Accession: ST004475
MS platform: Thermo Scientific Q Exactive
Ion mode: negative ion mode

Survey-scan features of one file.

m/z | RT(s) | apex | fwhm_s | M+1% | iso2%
156.999 | 663 | 7.7e4 | 7 | - | -
442.017 | 664 | 3.8e4 | 28 | - | -
141.071 | 665 | 1.8e5 | 10 | - | -
97.000 | 665 | 9.4e4 | 10 | - | -
535.586 | 665 | 5.3e4 | 10 | - | -
83.049 | 665 | 4.3e4 | 35 | - | -
78.981 | 665 | 3.3e4 | 29 | - | -
105.955 | 666 | 3.9e4 | 3 | - | -
115.004 | 666 | 4.6e4 | 65 | - | -
535.084 | 667 | 1.3e5 | 12 | 10 | -
140.963 | 668 | 1.8e5 | 9 | - | -
156.999 | 670 | 8.6e4 | 6 | - | -
181.947 | 673 | 4.0e4 | 162 | - | -
156.999 | 677 | 7.6e4 | 4 | - | -
105.017 | 678 | 1.2e5 | 179 | - | -
265.057 | 681 | 4.4e4 | 30 | - | -
227.101 | 682 | 9.5e4 | 34 | - | -
105.955 | 682 | 4.0e4 | 20 | - | -
156.999 | 683 | 7.4e4 | 9 | - | -
158.082 | 683 | 7.4e4 | 3 | - | -
242.176 | 683 | 6.9e4 | 192 | - | -
144.067 | 683 | 6.7e4 | 3 | - | -
269.212 | 683 | 6.3e4 | 4 | - | -
172.098 | 683 | 6.3e4 | 3 | - | -
271.228 | 683 | 4.6e4 | 4 | - | -
98.974 | 684 | 4.6e4 | 6 | - | -
121.072 | 685 | 3.1e4 | 44 | - | -
98.974 | 688 | 4.3e4 | 5 | - | -
156.999 | 689 | 8.0e4 | 8 | - | -
96.939 | 689 | 6.8e4 | 3 | - | -
141.071 | 689 | 1.7e5 | 3 | - | -
140.963 | 691 | 1.7e5 | 10 | - | -
97.000 | 693 | 7.0e4 | 11 | - | -
155.874 | 693 | 4.3e4 | 177 | - | -
98.974 | 694 | 4.2e4 | 8 | - | -
141.071 | 696 | 1.7e5 | 13 | - | -
156.999 | 697 | 8.0e4 | 8 | - | -
98.974 | 702 | 4.3e4 | 5 | - | -
217.108 | 706 | 3.2e4 | 8 | - | -
105.955 | 707 | 3.8e4 | 10 | - | -
97.000 | 708 | 6.0e4 | 6 | - | -
98.974 | 708 | 3.9e4 | 4 | - | -
156.999 | 709 | 8.3e4 | 9 | - | -
83.001 | 710 | 4.2e4 | 12 | - | -
141.071 | 711 | 1.7e5 | 18 | - | -
97.000 | 711 | 5.7e4 | 3 | - | -
98.974 | 713 | 3.9e4 | 4 | - | -
156.999 | 716 | 8.1e4 | 4 | - | -
98.974 | 716 | 3.8e4 | 6 | - | -
96.939 | 718 | 5.4e4 | 4 | - | -
83.001 | 718 | 4.1e4 | 5 | - | -
140.963 | 718 | 1.6e5 | 5 | - | -
105.955 | 722 | 3.5e4 | 6 | - | -
98.974 | 722 | 3.2e4 | 6 | - | -
140.964 | 724 | 1.6e5 | 5 | - | -
105.955 | 726 | 3.5e4 | 4 | - | -
141.071 | 727 | 1.7e5 | 9 | - | -
140.963 | 728 | 1.7e5 | 8 | - | -
96.939 | 728 | 5.3e4 | 13 | - | -
83.001 | 728 | 4.1e4 | 13 | - | -
115.004 | 730 | 4.0e4 | 13 | - | -
141.071 | 732 | 1.7e5 | 6 | - | -
156.999 | 733 | 8.4e4 | 17 | - | -
105.955 | 734 | 4.1e4 | 6 | - | -
140.964 | 735 | 1.6e5 | 4 | - | -
136.863 | 735 | 3.5e4 | 30 | - | -
156.999 | 736 | 8.2e4 | 9 | - | -
146.966 | 739 | 3.2e5 | 124 | - | -
140.963 | 739 | 1.8e5 | 7 | - | -
96.939 | 739 | 5.7e4 | 11 | - | -
83.001 | 739 | 4.6e4 | 13 | - | -
83.049 | 740 | 4.2e4 | 4 | - | -
115.004 | 740 | 3.8e4 | 11 | - | -
215.092 | 741 | 7.9e4 | 225 | - | -
217.108 | 742 | 3.6e4 | 9 | - | -
233.103 | 743 | 4.5e4 | 342 | - | -
83.049 | 744 | 4.5e4 | 5 | - | -
141.071 | 744 | 1.9e5 | 4 | - | -
97.000 | 744 | 6.0e4 | 4 | - | -
156.998 | 745 | 7.5e4 | 2 | - | -
180.924 | 745 | 4.8e4 | 162 | - | -
260.976 | 746 | 1.0e5 | 295 | - | -
140.964 | 747 | 1.8e5 | 4 | - | -
105.955 | 747 | 4.2e4 | 12 | - | -
97.000 | 748 | 6.2e4 | 6 | - | -
273.134 | 748 | 3.4e4 | 285 | - | -
277.129 | 749 | 5.6e4 | 179 | - | -
136.863 | 749 | 3.2e4 | 29 | - | -
201.077 | 750 | 5.6e4 | 268 | - | -
231.087 | 750 | 5.1e4 | 175 | - | -
203.093 | 750 | 4.2e4 | 178 | - | -
217.108 | 750 | 3.5e4 | 7 | - | -
141.070 | 751 | 1.6e5 | 7 | - | -
158.989 | 751 | 4.4e4 | 363 | - | -
140.963 | 753 | 2.0e5 | 4 | - | -
83.001 | 753 | 4.3e4 | 11 | - | -
120.987 | 753 | 3.1e4 | 45 | - | -
156.999 | 755 | 8.3e4 | 15 | - | -
234.976 | 755 | 7.1e4 | 99 | - | -
97.000 | 755 | 6.3e4 | 4 | - | -
105.955 | 755 | 4.1e4 | 4 | - | -
127.001 | 755 | 1.6e5 | 42 | - | -
218.006 | 755 | 8.8e4 | 102 | - | -
83.049 | 755 | 5.1e4 | 25 | - | -
86.025 | 755 | 4.4e4 | 4 | - | -
291.145 | 755 | 3.7e4 | 149 | - | -
121.072 | 755 | 3.5e4 | 11 | - | -
184.098 | 756 | 8.3e4 | 49 | - | -
146.046 | 756 | 3.2e4 | 43 | - | -
299.006 | 757 | 3.8e4 | 40 | - | -
143.916 | 757 | 1.5e5 | 45 | - | -
203.023 | 757 | 5.6e4 | 135 | - | -
246.981 | 758 | 6.0e4 | 86 | - | -
224.804 | 758 | 3.7e4 | 72 | - | -
161.082 | 758 | 3.6e4 | 177 | - | -
141.071 | 758 | 2.1e5 | 8 | - | -
148.907 | 759 | 5.1e4 | 104 | - | -
159.939 | 759 | 4.6e4 | 16 | - | -
177.077 | 760 | 3.9e4 | 196 | - | -
223.020 | 760 | 1.7e5 | 153 | - | -
282.958 | 761 | 9.7e4 | 92 | - | -
140.963 | 762 | 2.1e5 | 12 | - | -
156.999 | 762 | 7.3e4 | 8 | - | -
83.050 | 762 | 3.1e4 | 7 | - | -
141.071 | 762 | 2.3e5 | 6 | - | -
99.926 | 762 | 1.9e5 | 48 | - | -
189.077 | 762 | 3.5e4 | 55 | - | -
127.997 | 763 | 8.3e4 | 71 | - | -
92.035 | 763 | 5.9e4 | 3 | - | -
116.973 | 763 | 4.0e4 | 14 | - | -
204.971 | 764 | 5.1e4 | 87 | - | -
141.070 | 766 | 1.9e5 | 8 | - | -
181.009 | 767 | 6.8e4 | 102 | - | -
205.072 | 767 | 5.2e4 | 39 | - | -
136.863 | 767 | 3.3e4 | 8 | - | -
174.992 | 768 | 2.0e5 | 94 | - | -
220.996 | 768 | 3.3e4 | 39 | - | -
165.019 | 769 | 1.2e5 | 63 | - | -
105.955 | 769 | 3.4e4 | 14 | - | -
98.025 | 770 | 3.4e5 | 4 | - | -
111.020 | 770 | 3.1e5 | 4 | - | -
117.056 | 770 | 2.5e5 | 4 | - | -
116.035 | 770 | 1.8e5 | 4 | - | -
130.051 | 770 | 9.4e4 | 4 | - | -
92.034 | 770 | 8.1e4 | 3 | - | -
118.051 | 770 | 7.9e4 | 4 | - | -
124.052 | 770 | 7.2e4 | 18 | - | -
90.028 | 770 | 7.2e4 | 4 | - | -
144.067 | 770 | 7.1e4 | 4 | - | -
130.059 | 770 | 5.4e4 | 8 | - | -
94.972 | 770 | 5.1e4 | 23 | - | -
158.082 | 770 | 4.6e4 | 12 | - | -
129.077 | 770 | 3.2e4 | 11 | - | -
89.051 | 770 | 3.1e4 | 5 | - | -
161.046 | 770 | 1.1e5 | 41 | - | -
131.035 | 770 | 1.0e5 | 56 | - | -
115.004 | 770 | 7.4e4 | 34 | - | -
143.991 | 770 | 6.4e4 | 84 | - | -
191.056 | 771 | 7.1e4 | 50 | - | -
131.091 | 771 | 3.6e4 | 24 | - | -
177.040 | 772 | 5.3e4 | 22 | - | -
132.982 | 773 | 3.7e4 | 42 | - | -
103.004 | 773 | 3.4e5 | 19 | - | -
98.972 | 774 | 4.6e4 | 11 | - | -
203.056 | 774 | 4.0e4 | 18 | - | -
189.040 | 775 | 4.4e4 | 14 | - | -
171.911 | 776 | 3.6e4 | 12 | - | -
163.025 | 777 | 3.2e4 | 12 | - | -
140.963 | 778 | 1.5e5 | 7 | - | -
175.025 | 778 | 4.7e4 | 9 | - | -
96.939 | 778 | 8.8e4 | 3 | - | -
98.956 | 780 | 3.1e4 | 10 | - | -
96.939 | 780 | 9.9e4 | 4 | - | -
196.976 | 780 | 4.9e4 | 9 | - | -
98.974 | 781 | 6.9e4 | 37 | - | -
114.934 | 781 | 4.5e4 | 17 | - | -
117.929 | 782 | 1.1e5 | 14 | - | -
111.009 | 783 | 2.3e5 | 23 | - | -
505.988 | 783 | 8.3e4 | 16 | - | -
236.953 | 783 | 6.0e4 | 13 | - | -
173.009 | 783 | 3.6e4 | 21 | - | -
192.911 | 783 | 3.6e4 | 16 | - | -
158.939 | 783 | 2.7e5 | 15 | - | -
134.895 | 783 | 1.8e5 | 16 | - | -
160.936 | 783 | 1.2e5 | 12 | - | -
195.906 | 783 | 1.1e5 | 15 | 13 | -
156.999 | 783 | 1.0e5 | 16 | - | -
294.993 | 783 | 8.9e4 | 19 | - | -
136.892 | 783 | 6.6e4 | 13 | - | -
336.888 | 783 | 5.2e4 | 28 | - | -
155.064 | 783 | 3.4e4 | 9 | - | -
78.981 | 783 | 3.4e4 | 33 | - | -
196.895 | 784 | 1.0e5 | 11 | - | -
115.921 | 784 | 4.9e4 | 15 | - | -
174.947 | 785 | 2.5e5 | 39 | - | -
159.939 | 785 | 5.8e4 | 14 | - | -
154.940 | 785 | 3.5e4 | 30 | - | -
194.946 | 785 | 2.4e5 | 27 | - | -
83.001 | 785 | 3.4e4 | 4 | - | -
78.937 | 785 | 3.2e4 | 4 | - | -
